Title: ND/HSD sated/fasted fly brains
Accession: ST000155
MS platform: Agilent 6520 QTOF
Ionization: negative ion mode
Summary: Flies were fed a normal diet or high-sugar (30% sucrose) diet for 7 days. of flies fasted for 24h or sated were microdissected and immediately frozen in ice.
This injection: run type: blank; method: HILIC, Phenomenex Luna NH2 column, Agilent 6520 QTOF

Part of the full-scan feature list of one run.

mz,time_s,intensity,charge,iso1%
248.972,812,2.2e3,-,-
194.936,824,1.8e3,-,-
247.042,851,1.6e3,-,-
156.947,865,1.7e3,-,-
1030.013,874,1.4e3,-,-
157.124,884,1.5e3,-,-
114.926,889,1.5e3,-,-
255.233,890,1.8e3,-,-
270.882,892,1.9e3,-,-
366.886,893,1.4e3,-,-
132.936,900,3.0e3,-,-
176.044,902,1.3e3,-,-
210.920,906,3.2e3,-,-
258.920,906,2.5e3,-,-
192.902,906,1.9e3,-,-
214.914,906,1.5e3,-,-
248.971,907,1.6e3,-,-
194.939,907,1.5e3,-,-
352.860,907,1.3e3,-,-
234.921,908,2.7e3,-,-
247.044,909,1.3e3,-,-
210.923,921,2.5e3,-,-
274.880,940,1.3e3,-,-
255.233,944,1.4e3,-,-
192.903,974,1.6e3,-,-
214.912,976,1.5e3,-,-
336.898,983,3.6e3,-,-
293.893,986,1.4e3,-,-
173.959,989,1.8e3,-,-
214.914,990,2.0e3,-,-
192.903,991,1.3e3,-,-
366.886,992,2.1e3,-,-
337.898,992,1.3e3,-,-
232.924,1007,2.2e4,-,-
287.912,1007,1.8e3,-,-
1040.040,1009,1.3e4,1,26
1030.014,1009,1.5e3,-,-
294.889,1009,1.4e3,-,-
270.883,1009,1.4e3,-,-
691.977,1009,1.3e3,-,-
288.909,1015,4.8e3,-,-
233.924,1018,3.9e3,-,-
210.926,1018,3.3e3,-,-
286.912,1021,1.0e4,-,-
310.902,1021,4.6e3,-,-
364.889,1026,3.9e3,-,-
294.890,1029,1.5e3,-,-
234.923,1030,3.7e3,-,-
270.887,1030,1.3e3,-,-
534.812,1032,1.2e3,-,-
210.926,1053,2.9e3,-,-
337.898,1055,1.8e3,-,-
397.864,1063,1.7e3,-,-
210.929,1065,3.1e3,-,-
196.904,1073,1.6e3,-,-
207.071,1083,2.1e3,-,-
395.871,1088,1.7e3,-,-
476.837,1094,1.9e3,-,-
430.830,1097,1.4e3,-,-
552.818,1099,1.4e3,-,-
287.912,1116,1.5e3,-,-
156.947,1116,1.5e3,-,-
210.930,1117,3.3e3,-,-
208.935,1120,6.4e3,-,-
306.076,1121,3.4e3,1,14
311.904,1125,1.4e3,-,-
412.824,1126,4.1e3,-,-
594.776,1126,2.0e3,1,44
371.868,1126,1.2e3,-,-
533.812,1127,2.0e3,-,-
257.925,1127,1.6e3,-,-
638.782,1127,1.6e3,-,-
474.842,1128,1.5e4,-,-
248.973,1128,9.4e3,-,-
534.809,1128,6.9e3,1,44
476.840,1128,4.3e3,1,30
473.845,1128,3.6e3,-,-
656.792,1128,1.9e3,-,-
612.786,1128,1.6e3,-,-
682.788,1128,1.3e3,-,-
329.030,1129,2.9e4,1,13
352.858,1129,3.2e3,1,32
577.819,1129,1.6e3,-,-
455.835,1129,1.4e3,-,-
291.084,1130,7.6e4,1,11
396.865,1130,1.7e4,1,33
518.849,1130,3.9e3,1,42
164.012,1130,2.9e3,2,14
351.012,1130,2.8e3,-,-
552.818,1130,2.5e3,-,-
502.994,1130,1.2e3,-,-
336.899,1131,1.7e4,-,-
292.891,1131,9.4e3,-,-
475.842,1131,5.9e3,-,-
456.832,1131,5.0e3,1,37
578.816,1131,3.9e3,1,45
490.801,1131,1.4e3,-,-
414.874,1132,4.9e3,1,30
517.852,1132,1.7e3,-,-
439.876,1133,1.2e3,-,-
